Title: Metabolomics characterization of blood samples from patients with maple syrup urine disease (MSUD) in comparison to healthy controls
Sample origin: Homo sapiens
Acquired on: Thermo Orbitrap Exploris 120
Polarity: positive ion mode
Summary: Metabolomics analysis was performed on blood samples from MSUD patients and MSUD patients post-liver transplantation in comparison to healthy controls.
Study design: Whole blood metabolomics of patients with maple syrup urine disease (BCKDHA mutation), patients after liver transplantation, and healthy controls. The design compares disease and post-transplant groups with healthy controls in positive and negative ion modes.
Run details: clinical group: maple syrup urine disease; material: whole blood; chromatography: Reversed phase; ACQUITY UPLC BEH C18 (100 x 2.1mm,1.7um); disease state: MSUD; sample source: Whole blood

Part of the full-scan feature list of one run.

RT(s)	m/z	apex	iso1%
106	112.5197	2.3e5	-
106	68.5760	2.0e5	-
106	365.1938	2.0e5	-
106	314.1962	2.0e5	-
106	415.2087	1.5e5	-
106	337.2371	1.3e5	-
106	221.1536	1.2e5	-
106	362.2536	1.2e5	-
106	414.2121	1.1e5	-
106	329.1958	1.1e5	-
106	241.1798	1.1e5	-
106	410.2536	1.0e5	-
106	379.1508	9.2e4	-
106	614.1817	7.1e5	44
106	316.1373	5.6e5	-
106	253.1437	3.4e5	-
106	358.2224	3.3e5	-
106	316.2119	3.3e5	-
106	255.1592	2.6e5	-
106	348.2744	2.3e5	-
106	230.2479	2.1e5	-
106	369.2268	1.8e5	-
106	307.1516	1.8e5	-
106	369.1900	1.7e5	-
106	351.1781	1.6e5	-
106	451.2302	1.6e5	-
106	244.1544	1.5e5	-
106	249.1486	1.4e5	-
106	460.2542	1.3e5	-
106	494.8118	1.1e5	-
107	387.2741	6.2e5	24
107	346.2224	3.8e5	-
107	267.1592	3.4e5	-
107	418.2799	3.1e5	-
107	933.1770	2.9e5	-
107	360.2381	2.8e5	-
107	99.0138	2.2e5	-
107	421.2193	2.0e5	-
107	400.2329	1.9e5	-
107	245.2111	1.6e5	-
